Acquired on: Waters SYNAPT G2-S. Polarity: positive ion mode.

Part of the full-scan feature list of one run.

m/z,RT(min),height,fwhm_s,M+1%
988.416,27.28,5.3e2,5,-
1104.528,27.28,5.1e2,1,-
549.321,27.28,4.7e2,17,-
894.409,27.28,4.7e2,23,-
1027.433,27.28,4.5e2,1,-
151.024,27.28,4.3e2,21,-
181.034,27.28,4.3e2,13,-
1165.514,27.28,7.0e2,7,-
762.385,27.28,5.8e2,4,-
593.211,27.29,1.0e3,4,-
577.239,27.29,4.6e2,7,-
165.040,27.30,4.7e2,4,-
744.581,27.32,6.0e2,10,39
911.336,27.33,5.4e2,4,-
868.372,27.33,6.2e2,18,-
1049.382,27.33,5.8e2,6,-
1166.351,27.33,5.5e2,11,-
832.268,27.33,7.2e2,5,-
539.255,27.33,4.7e2,6,-
655.346,27.33,4.3e2,4,64
775.310,27.34,4.5e2,11,-
641.329,27.35,5.3e2,14,-
539.250,27.35,4.5e2,19,-
1069.308,27.38,5.0e2,3,-
220.028,27.38,4.5e2,20,-
952.377,27.38,5.7e2,33,45
831.288,27.38,4.8e2,8,-
912.329,27.39,5.0e2,21,-
749.379,27.39,9.5e2,1,-
893.402,27.39,7.4e2,3,-
1166.192,27.39,6.2e2,7,-
1049.381,27.39,5.2e2,4,43
716.334,27.39,9.9e2,22,-
762.390,27.39,6.1e2,6,-
744.588,27.39,5.3e2,1,-
1165.856,27.40,1.0e3,12,-
435.147,27.40,9.7e2,21,-
642.332,27.40,5.6e2,13,-
1165.350,27.40,4.7e2,12,283
511.361,27.40,5.7e2,12,40
192.980,27.44,9.4e2,9,-
179.034,27.44,7.7e2,7,-
614.230,27.44,6.3e2,23,35
530.150,27.44,5.9e2,9,32
268.978,27.44,5.4e2,21,-
339.159,27.44,4.9e2,7,-
847.274,27.47,4.4e2,41,-
549.314,27.47,4.2e2,14,-
790.333,27.50,5.9e2,5,-
700.557,27.50,6.5e2,10,-
181.035,27.50,5.5e2,13,-
869.372,27.50,4.8e2,17,-
653.181,27.50,4.8e2,8,-
595.218,27.52,6.5e2,13,-
928.339,27.52,4.7e2,13,-
761.329,27.52,4.2e2,10,-
1020.775,27.55,5.6e2,14,74
867.373,27.55,8.0e2,27,-
593.233,27.55,7.2e2,3,-
315.053,27.55,6.6e2,21,-
951.377,27.55,6.5e2,13,-
1033.663,27.55,4.7e2,3,-
1033.868,27.56,6.2e2,3,-
1166.184,27.56,5.4e2,10,-
818.410,27.56,4.8e2,20,-
893.394,27.56,4.8e2,6,-
776.298,27.56,5.9e2,2,27
642.326,27.56,5.1e2,3,66
531.409,27.56,5.0e2,3,-
229.997,27.56,4.5e2,9,-
653.184,27.56,5.5e2,7,-
819.412,27.56,4.2e2,18,-
372.188,27.56,4.2e2,4,-
656.529,27.57,8.9e2,6,-
230.248,27.57,4.7e2,6,-
822.350,27.57,7.9e2,13,58
889.234,27.57,7.8e2,10,-
576.251,27.57,6.7e2,3,-
879.382,27.57,4.4e2,9,-
818.419,27.59,4.7e2,3,-
195.029,27.59,4.3e2,19,-
986.416,27.60,1.0e3,22,-
906.696,27.61,4.8e2,11,-
375.180,27.61,9.7e2,8,-
775.294,27.61,9.3e2,10,-
612.503,27.61,9.0e2,7,32
199.169,27.61,7.0e2,4,-
831.286,27.61,6.9e2,2,51
510.376,27.61,5.4e2,2,-
832.267,27.61,9.4e2,14,46
408.362,27.61,6.0e2,7,-
1049.376,27.61,5.2e2,2,-
1067.310,27.62,5.4e2,23,-
212.237,27.63,6.8e2,10,-
891.236,27.63,5.8e2,3,-
812.335,27.63,5.2e2,9,-
359.166,27.63,4.2e2,2,-
1020.779,27.64,4.8e2,5,-
892.394,27.68,4.3e2,10,-
886.317,27.70,6.3e2,8,-
